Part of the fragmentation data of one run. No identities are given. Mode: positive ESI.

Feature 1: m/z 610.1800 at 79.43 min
221.1279 [3%]
281.0384 [5%]
355.0717 [100%]
371.1064 [7%]
577.1680 [4%]
591.7747 [16%]
592.6947 [7%]
593.4105 [4%]

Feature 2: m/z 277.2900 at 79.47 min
132.0744 [35%]
146.1011 [100%]
203.1862 [4%]
217.1129 [3%]
259.1618 [13%]

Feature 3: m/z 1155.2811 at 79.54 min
697.3678 [9%]
813.4713 [11%]
819.9180 [5%]
827.4434 [8%]
899.9858 [6%]
967.1589 [7%]
1049.9275 [8%]
1095.2167 [8%]
1097.7317 [6%]
1119.5637 [10%]
1125.4541 [15%]
1137.4045 [45%]
1138.2791 [12%]
1155.2767 [100%]

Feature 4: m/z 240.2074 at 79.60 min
100.1178 [41%]
141.1087 [5%]
164.1710 [8%]
181.1979 [100%]
182.1095 [4%]
198.1175 [4%]
222.2302 [12%]
223.1922 [5%]

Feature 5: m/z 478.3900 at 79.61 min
304.9043 [12%]
322.9144 [33%]
360.8394 [23%]
418.8566 [13%]
419.8527 [100%]
437.8593 [3%]

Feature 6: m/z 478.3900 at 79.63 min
379.2910 [10%]
393.0900 [11%]
415.4231 [11%]
418.1223 [39%]
419.0131 [26%]
420.1186 [40%]
421.0791 [9%]
432.8775 [10%]
434.6859 [16%]
436.3564 [12%]
441.9833 [15%]
459.5595 [20%]
460.4523 [100%]
461.3750 [56%]

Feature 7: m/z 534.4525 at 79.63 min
288.9067 [11%]
300.9089 [17%]
306.9176 [11%]
317.9129 [9%]
322.9150 [14%]
347.9245 [23%]
356.8451 [11%]
360.8363 [10%]
415.8584 [43%]
416.8597 [10%]
433.8704 [10%]
474.8723 [100%]
475.8736 [23%]
492.8851 [39%]

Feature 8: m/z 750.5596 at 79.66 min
361.3853 [8%]
386.9653 [5%]
390.3188 [13%]
412.3925 [7%]
609.6956 [14%]
626.5676 [17%]
652.6055 [7%]
665.4954 [7%]
690.5677 [15%]
704.7056 [5%]
707.5634 [100%]
731.9281 [7%]
732.7993 [37%]
733.6980 [10%]

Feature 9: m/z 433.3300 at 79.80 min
98.9844 [100%]
149.0235 [5%]
208.9533 [21%]
210.9502 [24%]
212.9469 [4%]
320.9198 [5%]

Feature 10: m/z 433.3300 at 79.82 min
99.1248 [12%]
141.1077 [46%]
208.9577 [16%]
211.0307 [12%]
275.1295 [85%]
289.2824 [56%]
293.2918 [22%]
307.3041 [22%]
318.8143 [17%]
320.9734 [95%]
322.9778 [100%]
373.1817 [16%]
415.4457 [76%]
416.4410 [40%]

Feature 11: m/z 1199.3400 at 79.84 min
755.9658 [33%]
865.4863 [62%]
945.0442 [33%]
946.0847 [25%]
976.9783 [23%]
998.2020 [26%]
1081.2410 [25%]
1112.8268 [24%]
1114.4648 [50%]
1139.2075 [82%]
1141.3658 [44%]
1154.2744 [27%]
1156.0919 [26%]
1181.6750 [100%]

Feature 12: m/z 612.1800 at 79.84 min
149.0450 [12%]
221.0846 [20%]
223.0814 [8%]
239.0952 [13%]
285.0100 [9%]
287.0070 [7%]
299.0613 [14%]
301.0587 [12%]
355.0702 [55%]
356.0703 [36%]
357.0677 [100%]
402.9823 [7%]
417.0345 [11%]
491.0533 [7%]

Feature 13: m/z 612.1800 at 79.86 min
221.1179 [4%]
267.0263 [3%]
282.1093 [3%]
283.1412 [5%]
355.0881 [61%]
356.0826 [36%]
357.0580 [100%]
357.8835 [4%]
373.1571 [8%]
551.6483 [5%]
579.2610 [10%]
593.6351 [8%]
594.5145 [12%]
595.4514 [16%]

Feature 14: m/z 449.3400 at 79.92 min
141.0509 [25%]
289.2596 [30%]
291.2806 [83%]
308.2808 [16%]
309.3290 [16%]
333.1812 [8%]
375.2326 [12%]
389.2342 [27%]
391.3919 [19%]
405.0537 [10%]
408.1995 [9%]
431.4004 [100%]
432.3313 [18%]
433.1992 [11%]

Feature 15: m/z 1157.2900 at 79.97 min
808.9729 [64%]
810.1233 [54%]
871.7997 [65%]
909.2927 [59%]
941.0624 [65%]
1011.2267 [80%]
1038.8550 [82%]
1060.3035 [57%]
1097.1289 [63%]
1097.8225 [70%]
1098.8556 [100%]
1099.8267 [81%]
1105.1772 [46%]
1111.3344 [66%]

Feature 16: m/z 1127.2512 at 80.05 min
616.9623 [30%]
705.3298 [20%]
730.8937 [15%]
875.8772 [13%]
898.1711 [15%]
940.9879 [15%]
1065.4141 [31%]
1068.1211 [52%]
1069.4696 [37%]
1070.1697 [13%]
1084.4146 [15%]
1091.0007 [17%]
1109.3629 [100%]
1110.2490 [14%]

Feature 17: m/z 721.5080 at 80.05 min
131.9326 [4%]
146.9826 [5%]
160.1266 [3%]
184.0733 [100%]
185.0770 [11%]
271.8831 [3%]
335.7237 [4%]
366.4452 [4%]
427.9536 [3%]
595.3395 [5%]
607.5059 [3%]
617.7490 [4%]
635.5578 [4%]
705.4486 [4%]

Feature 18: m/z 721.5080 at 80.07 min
184.1435 [35%]
580.6354 [25%]
595.5164 [70%]
597.7378 [30%]
607.0129 [38%]
636.6552 [31%]
660.9574 [32%]
661.8356 [68%]
662.7598 [29%]
663.7455 [44%]
678.4816 [30%]
702.9421 [69%]
703.6624 [100%]
704.6169 [77%]

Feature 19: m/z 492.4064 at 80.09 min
349.2000 [7%]
404.3097 [5%]
432.0370 [30%]
433.2523 [14%]
434.2911 [8%]
446.1998 [5%]
447.4095 [100%]
448.3720 [7%]
449.3985 [8%]
451.2711 [6%]
457.7327 [6%]
474.4236 [56%]
475.3185 [27%]
484.3592 [7%]

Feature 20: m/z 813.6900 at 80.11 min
184.0069 [100%]
207.9905 [7%]
512.5157 [3%]
606.6666 [5%]
725.9252 [4%]
726.7480 [7%]
728.6952 [5%]
753.4333 [9%]
754.5662 [9%]
755.7292 [9%]
777.8311 [7%]
779.5355 [3%]
795.7925 [42%]
796.7632 [7%]

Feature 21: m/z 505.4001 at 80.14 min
267.2417 [11%]
283.1683 [19%]
417.1709 [26%]
431.3855 [12%]
443.3109 [13%]
445.2626 [49%]
446.1173 [13%]
447.3264 [30%]
463.2752 [20%]
469.3585 [19%]
487.4403 [100%]
488.4511 [21%]
496.1102 [11%]
496.9847 [20%]

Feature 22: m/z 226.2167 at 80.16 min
86.1200 [23%]
141.0780 [14%]
150.1632 [13%]
155.1953 [4%]
166.0793 [43%]
167.1558 [100%]
168.2018 [7%]
184.1707 [8%]
185.0249 [3%]
208.1509 [30%]
209.1063 [14%]

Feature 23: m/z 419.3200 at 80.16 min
117.0698 [20%]
149.0234 [27%]
359.8333 [5%]
360.8390 [100%]
378.8496 [4%]
419.3155 [4%]

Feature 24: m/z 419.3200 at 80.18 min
71.0827 [10%]
85.0994 [15%]
127.0808 [50%]
148.9918 [24%]
221.1086 [7%]
275.1512 [100%]
289.1591 [7%]
293.1792 [36%]
297.2570 [18%]
359.1682 [23%]
360.1957 [7%]
375.3346 [9%]
401.4283 [41%]
402.3528 [12%]

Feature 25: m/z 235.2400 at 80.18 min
105.0337 [4%]
118.1228 [100%]
193.0205 [14%]
207.0806 [3%]
217.1949 [3%]

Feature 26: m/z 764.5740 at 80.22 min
579.7139 [14%]
605.6305 [16%]
640.6478 [19%]
663.6667 [16%]
679.3634 [19%]
704.7169 [47%]
705.5480 [14%]
706.8639 [24%]
719.8466 [15%]
721.5265 [36%]
729.8447 [16%]
746.0360 [17%]
746.7444 [100%]
747.8590 [38%]

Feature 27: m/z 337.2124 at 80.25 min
193.2170 [5%]
238.2336 [4%]
239.1908 [4%]
240.1650 [5%]
277.1267 [37%]
278.1831 [8%]
279.2518 [20%]
291.3207 [15%]
293.2884 [8%]
294.2597 [5%]
295.3301 [14%]
301.3548 [14%]
309.2973 [5%]
319.3142 [100%]

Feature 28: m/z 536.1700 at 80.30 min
149.0451 [39%]
167.0557 [16%]
221.0844 [9%]
223.0637 [9%]
281.0514 [53%]
299.0621 [100%]
320.9197 [9%]
341.0184 [7%]
344.9767 [13%]
359.0291 [12%]
415.0368 [55%]
417.8575 [24%]
476.8708 [48%]
503.1082 [8%]

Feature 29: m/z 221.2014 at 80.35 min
119.1243 [4%]
123.0704 [5%]
147.1665 [4%]
150.1928 [6%]
159.1374 [4%]
161.1430 [22%]
161.9674 [6%]
164.1922 [4%]
165.0667 [9%]
177.1730 [6%]
179.1011 [11%]
185.0340 [6%]
203.1935 [100%]
204.2200 [8%]

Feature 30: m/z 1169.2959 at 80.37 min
749.7173 [11%]
836.6987 [12%]
962.7872 [12%]
964.0376 [10%]
987.0428 [12%]
987.7410 [10%]
1027.0236 [13%]
1062.2756 [10%]
1081.2360 [11%]
1109.5793 [27%]
1110.9156 [30%]
1133.2545 [16%]
1151.4851 [100%]
1152.6631 [19%]

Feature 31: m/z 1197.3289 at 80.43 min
664.7013 [13%]
716.7101 [17%]
771.2256 [13%]
835.9147 [15%]
970.3264 [18%]
1107.9875 [14%]
1131.1263 [26%]
1136.8129 [25%]
1139.4548 [13%]
1152.1450 [11%]
1162.0387 [16%]
1164.5419 [11%]
1179.6073 [100%]
1181.4277 [14%]

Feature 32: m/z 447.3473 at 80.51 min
99.0989 [15%]
141.0737 [66%]
149.0265 [4%]
289.1188 [100%]
307.1747 [30%]
431.2194 [5%]

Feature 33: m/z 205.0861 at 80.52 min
134.1082 [7%]
149.0794 [100%]
159.1784 [10%]
160.2006 [10%]
163.0693 [46%]
163.9857 [7%]
174.1948 [4%]
188.0846 [19%]
196.2089 [8%]

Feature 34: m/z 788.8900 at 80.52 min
184.0737 [62%]
185.0774 [2%]
788.8964 [100%]

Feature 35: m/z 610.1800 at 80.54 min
149.0450 [19%]
221.0846 [26%]
239.0952 [19%]
281.0516 [12%]
285.0099 [36%]
296.3315 [11%]
297.3351 [10%]
299.0620 [28%]
353.3972 [12%]
355.0703 [100%]
400.9853 [12%]
415.0367 [9%]
418.9958 [9%]
591.6644 [15%]

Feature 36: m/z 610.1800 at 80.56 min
221.0592 [4%]
281.0288 [5%]
355.1183 [100%]
371.1255 [6%]
577.1793 [5%]
591.7744 [9%]
592.9411 [11%]

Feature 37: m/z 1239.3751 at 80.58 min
361.2164 [43%]
680.3848 [37%]
799.3763 [38%]
814.3037 [32%]
901.3837 [44%]
905.1884 [36%]
976.3114 [33%]
1001.4847 [38%]
1152.6788 [37%]
1180.3574 [100%]
1182.1779 [99%]
1195.1193 [83%]
1222.3160 [66%]
1223.3519 [46%]

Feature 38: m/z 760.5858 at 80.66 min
184.0636 [100%]
184.8871 [5%]
281.1116 [6%]
282.1277 [3%]
283.1882 [4%]
431.2220 [4%]
503.2661 [4%]
504.2190 [6%]
505.2822 [10%]
742.2545 [5%]
742.9911 [10%]
743.7828 [4%]

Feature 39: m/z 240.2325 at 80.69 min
100.1279 [44%]
141.0925 [6%]
164.2140 [3%]
180.1868 [5%]
181.2228 [100%]
198.2398 [5%]
222.2437 [11%]
223.1527 [5%]

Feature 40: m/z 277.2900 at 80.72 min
132.1674 [41%]
146.1451 [100%]
217.1571 [5%]
219.1531 [3%]
235.1298 [4%]
259.2323 [15%]
260.1950 [5%]

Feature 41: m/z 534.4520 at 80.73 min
210.8813 [8%]
288.9081 [17%]
300.9100 [12%]
306.9206 [10%]
317.9154 [9%]
322.9169 [12%]
347.9255 [22%]
360.8367 [8%]
415.8612 [35%]
433.8693 [17%]
474.8736 [100%]
475.8764 [27%]
492.8830 [46%]
493.8817 [9%]

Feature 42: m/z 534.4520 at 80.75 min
415.8587 [19%]
416.6733 [13%]
449.3070 [19%]
473.0395 [12%]
474.1578 [63%]
475.1270 [50%]
476.2463 [36%]
477.0663 [10%]
489.4980 [9%]
490.3521 [14%]
492.3914 [21%]
498.3418 [11%]
516.4721 [100%]
517.4909 [60%]

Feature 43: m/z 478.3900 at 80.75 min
167.9939 [3%]
263.9007 [3%]
304.9037 [9%]
322.9150 [33%]
360.8394 [26%]
418.8558 [12%]
419.8528 [100%]
437.8614 [4%]

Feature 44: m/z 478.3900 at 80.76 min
391.2562 [13%]
393.0556 [16%]
416.3958 [12%]
418.1827 [60%]
419.2154 [25%]
420.1440 [34%]
433.4043 [16%]
434.3818 [13%]
442.3714 [14%]
447.4241 [17%]
459.4682 [17%]
460.4078 [100%]
461.4887 [86%]
470.1786 [13%]

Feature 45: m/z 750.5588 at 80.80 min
390.4361 [8%]
412.3711 [11%]
518.2592 [8%]
626.7684 [22%]
652.7205 [22%]
662.6718 [8%]
665.4215 [11%]
689.8735 [10%]
690.7452 [8%]
707.6842 [100%]
715.5872 [20%]
731.7269 [10%]
732.7173 [49%]
733.7118 [26%]

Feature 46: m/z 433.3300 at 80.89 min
98.9843 [100%]
149.0236 [6%]
208.9531 [20%]
210.9502 [23%]
212.9467 [4%]
320.9191 [5%]
322.9159 [3%]

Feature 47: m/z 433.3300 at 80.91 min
127.0561 [22%]
141.0976 [36%]
149.1281 [9%]
275.2239 [67%]
289.2808 [42%]
293.2567 [20%]
307.2778 [11%]
319.0708 [11%]
320.9469 [100%]
322.9097 [71%]
373.2385 [31%]
389.3018 [9%]
415.3664 [63%]
416.3233 [39%]

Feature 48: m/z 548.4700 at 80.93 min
418.3310 [10%]
460.7902 [11%]
473.8454 [12%]
475.3875 [48%]
476.2508 [9%]
488.1095 [29%]
489.2504 [15%]
490.3497 [16%]
506.3976 [12%]
513.5074 [10%]
530.5535 [100%]
531.4471 [76%]
532.1542 [16%]
539.3562 [12%]

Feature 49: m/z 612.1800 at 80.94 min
149.0451 [75%]
167.0555 [28%]
221.0843 [64%]
239.0950 [52%]
281.0520 [29%]
285.0099 [99%]
286.0107 [48%]
287.0069 [90%]
299.0620 [53%]
301.0589 [45%]
355.0706 [60%]
356.0704 [38%]
357.0677 [100%]
402.9840 [38%]

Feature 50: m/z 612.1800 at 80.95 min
221.1048 [5%]
283.1733 [5%]
355.1280 [60%]
356.0757 [37%]
357.0594 [100%]
371.1941 [4%]
373.1308 [7%]
527.3348 [6%]
552.2410 [8%]
578.6467 [5%]
579.3215 [7%]
593.6124 [9%]
594.5388 [18%]
595.4607 [14%]

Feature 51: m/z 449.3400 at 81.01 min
141.1747 [39%]
142.0899 [34%]
143.0475 [12%]
290.2399 [27%]
291.2003 [59%]
307.2073 [12%]
309.2684 [24%]
361.3647 [15%]
389.2422 [35%]
390.2417 [16%]
391.3133 [12%]
405.3867 [16%]
431.3666 [100%]
432.3507 [42%]

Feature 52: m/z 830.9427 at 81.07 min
184.0735 [14%]
185.0774 [1%]
830.9424 [100%]

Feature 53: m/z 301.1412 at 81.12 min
146.1535 [8%]
155.1280 [8%]
185.0365 [8%]
195.1508 [8%]
198.1762 [16%]
201.2537 [8%]
241.1692 [57%]
242.2029 [9%]
256.3053 [13%]
257.2923 [13%]
258.1737 [10%]
259.1619 [10%]
283.2802 [100%]
284.3034 [45%]

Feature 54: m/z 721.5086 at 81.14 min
184.1327 [24%]
580.7065 [22%]
595.5416 [61%]
597.6907 [17%]
606.6879 [23%]
636.5759 [27%]
661.4215 [58%]
662.2030 [17%]
663.7277 [19%]
675.6500 [16%]
685.5811 [21%]
702.9851 [52%]
703.8774 [100%]
704.6473 [56%]

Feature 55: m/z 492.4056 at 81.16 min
407.4065 [8%]
417.0778 [7%]
429.2839 [10%]
431.5064 [9%]
432.3097 [28%]
433.3290 [18%]
434.4341 [16%]
447.4038 [100%]
448.2746 [13%]
457.2997 [9%]
474.3739 [72%]
475.4320 [38%]
476.3897 [7%]
483.7032 [9%]

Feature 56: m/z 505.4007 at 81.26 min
281.1041 [7%]
283.0490 [8%]
343.1932 [9%]
355.0811 [6%]
417.2928 [9%]
420.1097 [6%]
431.2848 [9%]
445.3502 [35%]
447.3291 [11%]
461.3134 [11%]
463.3530 [14%]
487.4193 [100%]
488.4822 [10%]
497.0806 [12%]

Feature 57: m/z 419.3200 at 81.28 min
117.0699 [20%]
123.0418 [3%]
149.0234 [24%]
335.8318 [3%]
359.8332 [5%]
360.8391 [100%]
378.8495 [5%]

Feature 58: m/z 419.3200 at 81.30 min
117.1319 [5%]
127.1275 [42%]
148.9834 [18%]
221.2565 [11%]
275.1337 [100%]
289.2289 [5%]
293.2874 [27%]
297.2667 [25%]
345.2525 [6%]
359.1949 [14%]
377.3385 [6%]
383.4577 [7%]
401.3512 [35%]
402.3543 [15%]

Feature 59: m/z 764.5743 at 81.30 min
102.1278 [100%]
106.8783 [7%]
184.0733 [44%]
184.9791 [6%]
185.0770 [13%]
186.0777 [8%]
243.7908 [7%]
251.2576 [6%]
324.0361 [6%]
430.8999 [6%]
552.1753 [6%]
622.0580 [7%]
653.0718 [7%]
654.2090 [6%]

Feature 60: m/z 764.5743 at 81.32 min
579.7052 [24%]
623.5776 [30%]
666.5844 [16%]
676.7733 [20%]
679.4281 [20%]
704.0887 [22%]
705.1133 [21%]
705.7465 [22%]
706.3929 [33%]
721.6234 [26%]
728.9093 [18%]
746.6990 [100%]
747.6841 [73%]
748.9095 [15%]

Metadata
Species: Homo sapiens
MS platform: LTQ Orbitrap Velos
Preparation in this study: MPLEx chloroform/methanol extraction of cells; lipid (organic) phase dried and analysed by reversed-phase LC-MS/MS on LTQ Orbitrap Velos, positive mode, HSS T3 column.
Method: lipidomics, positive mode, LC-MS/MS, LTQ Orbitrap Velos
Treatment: icMERS-CoV infection
Extract: MPLEx chloroform/methanol, lipid phase
Material: primary human airway epithelial cells
Time: 12 h
Project: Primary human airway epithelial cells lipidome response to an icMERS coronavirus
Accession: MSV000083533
